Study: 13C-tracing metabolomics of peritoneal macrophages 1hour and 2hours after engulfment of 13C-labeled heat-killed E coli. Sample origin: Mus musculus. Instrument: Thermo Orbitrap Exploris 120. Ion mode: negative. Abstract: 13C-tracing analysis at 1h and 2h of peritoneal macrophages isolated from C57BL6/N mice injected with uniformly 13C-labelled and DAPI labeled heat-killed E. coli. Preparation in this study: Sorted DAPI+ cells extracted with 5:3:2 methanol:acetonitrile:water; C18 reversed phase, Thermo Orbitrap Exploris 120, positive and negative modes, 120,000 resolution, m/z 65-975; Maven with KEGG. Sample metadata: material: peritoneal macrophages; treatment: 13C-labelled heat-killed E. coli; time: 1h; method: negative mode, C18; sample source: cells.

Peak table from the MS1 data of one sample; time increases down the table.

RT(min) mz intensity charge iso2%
0.63 403.000 5.6e5 - -
0.63 552.991 5.4e5 - -
0.63 783.026 4.6e5 - -
0.63 634.994 4.5e5 - -
0.63 528.946 4.5e5 - -
0.63 567.006 4.1e5 - -
0.63 758.982 4.0e5 - -
0.63 620.978 3.8e5 - -
0.63 649.009 2.6e5 - -
0.63 782.943 2.5e5 - -
0.63 716.997 2.5e5 - -
0.63 486.938 2.5e5 - -
0.63 692.952 2.3e5 - -
0.63 730.950 2.3e5 - -
0.63 677.982 2.0e5 - -
0.63 692.991 2.0e5 - -
0.63 596.934 2.0e5 - -
0.63 754.911 1.9e5 - -
0.63 432.928 1.8e5 - -
0.63 678.957 1.3e5 - -
0.63 68.780 1.3e5 - -
0.63 263.980 1.2e5 - -
0.63 730.866 9.3e4 - -
0.63 648.947 5.5e5 - -
0.63 538.975 4.4e5 - -
0.63 320.997 4.1e5 - -
0.63 500.936 2.5e5 - -
0.63 702.982 2.0e5 - -
0.63 768.927 1.8e5 - -
0.63 865.029 1.8e5 - -
0.63 826.886 1.5e5 - -
0.63 582.918 1.2e5 - -
0.64 322.914 1.7e5 - -
0.64 360.999 1.7e5 - -
0.64 388.922 1.5e5 - -
0.64 530.943 1.2e5 - -
0.64 112.999 1.1e5 - -
0.64 224.023 4.8e5 - -
0.64 127.004 2.4e5 - -
0.64 634.931 1.6e5 - -
0.64 714.955 1.6e5 - -
0.64 850.931 1.6e5 - -
0.64 124.002 1.3e5 - -
0.64 456.946 1.3e5 - -
0.64 159.894 1.1e5 - -
0.64 814.947 9.2e4 - -
0.64 471.991 9.0e4 - -
0.65 115.040 1.3e5 - -
0.65 402.974 1.4e5 - -
0.65 512.889 1.2e5 - -
0.66 94.925 5.0e5 - -
0.66 116.072 4.4e5 - -
0.66 198.075 3.9e5 - -
0.66 184.059 3.0e5 - -
0.66 217.119 1.7e5 - -
0.66 348.065 1.2e5 - -
0.66 508.902 1.1e5 - -
0.66 430.069 1.0e5 - -
0.66 372.927 7.9e4 - -
0.66 103.040 5.0e5 - -
0.66 604.921 2.9e5 - -
0.66 362.081 1.1e5 - -
0.66 212.090 2.6e5 - -
0.66 306.956 2.1e5 - -
0.66 345.982 2.1e5 - -
0.66 320.971 1.8e5 - -
0.66 484.978 9.5e4 - -
0.67 100.934 5.0e5 - -
0.67 470.962 1.1e5 - -
0.67 374.943 9.7e4 - -
0.67 553.994 9.0e4 - -
0.67 195.992 7.0e4 - -
0.67 118.016 6.7e4 - -
0.67 656.997 2.4e5 - -
0.67 388.959 1.7e5 - -
0.67 522.918 1.6e5 - -
0.67 387.019 1.4e5 - -
0.67 510.944 9.1e4 - -
0.67 290.997 7.8e4 - -
0.67 740.932 6.3e4 - -
0.68 374.969 4.0e5 - -
0.68 688.011 3.0e5 - -
0.68 672.909 2.0e5 - -
0.68 577.009 2.0e5 - -
0.68 442.956 1.9e5 - -
0.68 590.906 1.9e5 - -
0.68 239.078 1.7e5 - -
0.68 688.965 1.6e5 - -
0.68 292.966 1.5e5 - -
0.68 784.984 1.2e5 - -
0.68 147.959 9.4e4 - -
0.68 616.943 9.3e4 - -
0.68 358.989 9.0e4 - -
0.68 678.957 8.8e4 - -
0.68 770.968 8.7e4 - -
0.68 908.972 8.4e4 - -
0.68 822.899 6.5e4 - -
0.68 202.082 6.3e4 - -
0.68 346.984 6.0e4 - -
0.68 495.006 5.6e5 - -
0.68 427.019 5.0e5 1 -
0.68 658.976 4.9e5 1 -
0.68 769.010 4.2e5 1 -
0.68 248.960 3.8e5 - -
0.68 754.995 3.7e5 - -
0.68 509.022 3.4e5 1 -
0.68 134.047 3.3e5 - -
0.68 156.991 3.2e5 - -
0.68 836.998 2.7e5 - -
0.68 740.979 2.4e5 - -
0.68 562.957 2.4e5 - -
0.68 181.072 2.0e5 - -
0.68 851.013 1.9e5 - -
0.68 726.963 1.4e5 - -
0.68 919.000 9.7e4 - -
0.68 74.025 9.7e4 - -
0.68 784.029 8.1e4 - -
0.68 486.007 7.9e4 - -
0.68 756.950 7.9e4 - -
0.68 497.002 7.6e4 - -
0.68 607.010 6.7e4 - -
0.68 794.930 6.7e4 - -
0.69 642.981 4.4e5 1 -
0.69 710.969 4.0e5 1 -
0.69 724.984 3.7e5 1 -
0.69 574.994 2.8e5 - -
0.69 806.987 2.0e5 - -
0.69 562.994 2.0e5 - -
0.69 606.963 1.9e5 - -
0.69 874.974 1.5e5 - -
0.69 822.982 1.1e5 - -
0.69 956.977 8.5e4 - -
0.69 225.024 8.2e4 - -
0.69 125.022 7.3e4 - -
0.69 808.945 7.0e4 - -
0.69 657.944 6.5e4 - -
0.69 576.973 5.8e5 - -
0.69 180.973 4.3e5 - -
0.69 614.950 4.3e5 1 -
0.69 792.972 3.0e5 - -
0.69 644.960 2.6e5 - -
0.69 360.953 1.3e5 - -
0.69 548.978 1.2e5 - -
0.69 739.000 1.1e5 - -
0.69 548.941 9.6e4 - -
0.69 121.030 9.4e4 - -
0.69 346.974 9.4e4 - -
0.69 808.967 8.8e4 - -
0.69 914.930 8.7e4 - -
0.69 658.956 8.6e4 - -
0.69 884.920 7.7e4 - -
0.69 171.139 7.5e4 - -
0.69 68.996 7.5e4 - -
0.69 736.909 6.9e4 - -
0.69 428.941 6.8e4 - -
0.69 389.988 6.0e4 - -
0.70 263.012 6.2e5 - -
0.70 628.965 5.6e5 1 -
0.70 492.991 3.2e5 - -
0.70 480.954 2.3e5 - -
0.70 778.956 2.3e5 - -
0.70 764.940 2.3e5 - -
0.70 524.959 2.2e5 - -
0.70 860.958 1.8e5 - -
0.70 668.958 1.4e5 - -
0.70 726.942 1.3e5 - -
0.70 630.944 1.2e5 - -
0.70 428.977 1.1e5 - -
0.70 414.961 1.1e5 - -
0.70 942.962 9.1e4 - -
0.70 712.927 8.6e4 - -
0.70 682.973 8.4e4 - -
0.70 548.921 8.2e4 - -
0.70 576.952 8.2e4 - -
0.70 621.957 7.3e4 - -
0.70 139.038 7.1e4 - -
0.70 703.961 7.0e4 - -
0.70 750.960 6.9e4 - -
0.70 734.930 6.9e4 - -
0.70 400.946 6.7e4 - -
0.70 689.946 6.5e4 - -
0.70 217.066 6.3e4 - -
0.70 712.947 6.2e4 - -
0.70 166.994 6.6e5 - -
0.70 560.978 5.4e5 1 -
0.70 478.975 5.2e5 1 -
0.70 396.972 5.2e5 1 -
0.70 480.991 4.4e5 1 -
0.70 532.947 4.2e5 - -
0.70 410.987 3.0e5 - -
0.70 142.975 2.0e5 - -
0.70 668.922 1.7e5 - -
0.70 572.939 1.5e5 - -
0.70 846.943 1.5e5 - -
0.70 562.936 1.4e5 - -
0.70 644.940 1.0e5 - -
0.70 332.958 6.8e4 - -
0.70 482.949 6.8e4 - -
0.70 856.889 6.7e4 - -
0.70 780.913 6.1e4 - -
0.70 722.930 5.9e4 - -
0.70 546.962 6.3e5 1 -
0.70 84.991 6.1e5 - -
0.70 398.987 5.9e5 1 -
0.70 248.997 5.3e5 - -
0.70 464.959 5.1e5 - -
0.70 130.944 4.7e5 - -
0.70 466.975 3.1e5 - -
0.70 696.953 3.1e5 - -
0.70 600.934 3.1e5 - -
0.70 398.951 2.1e5 - -
0.70 586.919 1.7e5 - -
0.70 600.970 1.4e5 - -
0.70 360.990 9.9e4 - -
0.70 466.939 9.4e4 - -
0.70 158.939 8.3e4 - -
0.70 630.924 8.1e4 - -
0.70 496.964 8.1e4 - -
0.70 666.943 7.5e4 - -
0.70 534.962 6.8e4 - -
0.70 161.046 6.8e4 - -
0.71 302.969 3.5e5 - -
0.71 450.944 3.3e5 - -
0.71 518.931 2.5e5 - -
0.71 682.937 2.2e5 - -
0.71 370.956 2.1e5 - -
0.71 654.942 1.5e5 - -
0.71 586.955 1.5e5 - -
0.71 452.959 1.3e5 - -
0.71 288.953 1.2e5 - -
0.71 750.924 1.2e5 - -
0.71 518.967 1.2e5 - -
0.71 480.933 1.1e5 - -
0.71 736.945 8.5e4 - -
0.71 640.927 8.2e4 - -
0.71 71.014 7.0e4 - -
0.71 616.908 7.0e4 - -
0.71 774.885 6.5e4 - -
0.71 80.917 4.4e5 - -
0.71 384.972 3.3e5 - -
0.71 234.981 3.0e5 - -
0.71 316.948 2.1e5 - -
0.71 504.952 1.3e5 - -
0.71 626.911 7.5e4 - -
0.71 572.903 6.9e4 - -
0.72 126.965 5.1e5 - -
0.72 354.961 1.0e5 - -
0.72 436.964 1.0e5 - -
0.72 382.956 4.5e5 1 -
0.72 328.984 2.0e5 - -
0.72 286.974 6.4e4 - -
0.72 368.977 6.0e4 - -
0.72 706.899 5.9e4 - -
0.73 314.969 3.2e5 - -
0.73 368.940 3.0e5 - -
0.73 246.981 3.0e5 - -
0.73 115.921 2.6e5 - -
0.73 490.936 1.3e5 - -
0.73 408.933 1.0e5 - -
0.73 558.923 9.9e4 - -
0.73 654.906 7.6e4 - -
0.73 624.896 7.5e4 - -
0.73 412.946 7.4e4 - -
0.73 166.994 5.5e5 - -
0.73 232.966 4.3e5 - -
0.73 152.978 2.9e5 - -
0.73 436.928 1.8e5 - -
0.73 173.009 1.4e5 - -
0.73 504.915 1.3e5 - -
0.73 340.945 1.1e5 - -
0.73 422.949 1.0e5 - -
0.73 129.976 9.3e4 - -
0.73 137.036 7.9e4 - -
0.73 544.908 7.5e4 - -
0.73 394.917 6.0e4 - -
0.74 300.953 3.2e5 - -
0.74 286.937 1.7e5 - -
0.74 354.925 1.4e5 - -
0.74 220.966 1.3e5 - -
0.74 476.920 8.5e4 - -
0.74 151.026 7.7e4 - -
0.74 326.930 7.3e4 - -
0.74 422.912 6.3e4 - -
0.74 610.880 5.8e4 - -
0.74 218.950 3.2e5 - -
0.74 272.958 1.1e5 - -
0.74 258.942 1.1e5 - -
0.74 117.929 9.5e4 - -
0.74 172.958 7.2e4 - -
0.75 102.957 2.3e5 - -
0.75 190.955 1.7e5 - -
0.75 204.971 1.1e5 - -
0.75 132.923 1.0e5 - -
0.75 160.936 1.5e5 - -
0.75 226.996 6.5e4 - -
0.76 102.957 1.5e5 - -
0.76 94.981 7.9e4 - -
0.77 192.911 6.1e4 - -
0.78 78.919 3.6e5 - -
0.78 117.929 2.0e5 - -
0.79 136.892 1.8e5 - -
0.79 114.934 9.4e4 - -
0.79 201.026 8.1e4 - -
0.80 195.906 1.7e5 1 -
0.81 101.024 1.4e5 - -
0.82 136.892 2.1e5 - -
0.82 83.025 1.8e5 - -
0.83 99.007 1.4e5 - -
0.84 96.970 6.6e5 - -
0.84 80.917 3.7e5 - -
0.84 83.025 2.2e5 - -
0.84 156.895 1.1e5 - -
0.84 187.010 9.2e4 - -
0.84 98.025 6.6e4 - -
0.85 112.986 6.1e5 - -
0.85 101.024 1.4e5 1 -
0.85 126.965 4.3e5 - -
0.85 114.934 9.2e4 - -
0.86 136.892 2.2e5 - -
0.87 102.957 1.2e5 - -
0.87 80.917 3.7e5 - -
0.88 160.893 1.3e5 - -
0.88 136.892 2.1e5 - -
0.89 78.919 3.7e5 - -
0.89 98.025 7.7e4 - -
0.90 135.895 9.4e4 - -
0.90 112.986 5.6e5 - -
0.90 136.892 2.5e5 - -
0.90 132.923 8.3e4 - -
0.91 96.970 5.3e5 - -
0.91 80.917 3.6e5 - -
0.92 102.957 1.1e5 - -
0.93 101.024 1.3e5 - -
0.93 98.025 7.9e4 - -
0.93 141.017 6.7e5 - -
0.93 112.986 5.4e5 - -
0.95 83.025 2.5e5 - -
0.95 101.024 1.2e5 - -
0.96 141.017 6.8e5 - -
0.96 103.040 2.5e5 - -
0.96 112.986 5.1e5 - -
0.96 156.895 1.1e5 - -
0.97 126.965 4.1e5 - -
0.97 80.917 3.6e5 - -
0.97 101.024 1.3e5 - -
0.97 136.892 2.0e5 - -
0.98 162.893 2.0e5 - -
0.99 78.919 3.6e5 - -
0.99 103.040 2.6e5 - -
0.99 102.957 8.9e4 - -
1.00 126.965 4.2e5 - -
1.00 80.917 3.7e5 - -
1.00 164.072 1.6e5 - -
1.00 68.014 1.3e5 - -
1.00 83.025 2.7e5 - -
1.00 101.024 1.3e5 - -
1.02 164.072 2.4e5 - -
1.03 134.895 5.9e5 - -
1.03 136.892 2.0e5 - -
1.03 101.024 1.2e5 - -
1.04 141.017 6.3e5 - -
1.04 112.986 4.9e5 - -
1.06 141.017 5.4e5 - -
1.06 112.986 4.6e5 - -
1.06 80.917 3.8e5 - -
1.06 120.032 2.8e5 - -
1.07 126.965 4.2e5 - -
1.07 101.024 1.3e5 - -
1.07 158.893 8.0e4 - -
1.07 115.040 7.7e4 - -
1.08 134.895 6.3e5 - -
1.08 78.919 3.7e5 - -
1.08 98.025 7.8e4 - -
1.08 194.906 5.9e5 - -
1.08 68.014 1.3e5 - -
1.08 93.021 1.2e5 - -
1.08 102.957 1.0e5 - -
1.08 109.041 6.3e4 - -
1.09 126.965 4.0e5 - -
1.09 112.986 4.5e5 - -
1.10 102.957 8.2e4 - -
1.10 164.072 2.9e5 - -
1.11 132.923 9.3e4 - -
1.11 114.934 8.7e4 - -
1.11 136.892 1.7e5 - -
1.12 94.981 7.3e4 - -
1.12 141.017 5.5e5 - -
1.12 96.970 3.2e5 - -
1.12 83.025 2.7e5 - -
1.12 101.024 1.2e5 - -
1.13 78.919 3.8e5 - -
1.13 136.892 1.8e5 - -
1.13 161.894 7.7e4 - -
1.14 80.917 3.6e5 - -
1.14 141.017 5.2e5 - -
1.15 96.970 2.9e5 - -
1.15 102.957 8.1e4 - -
1.15 112.986 4.3e5 - -
1.15 103.040 2.2e5 - -
1.15 136.892 1.8e5 - -
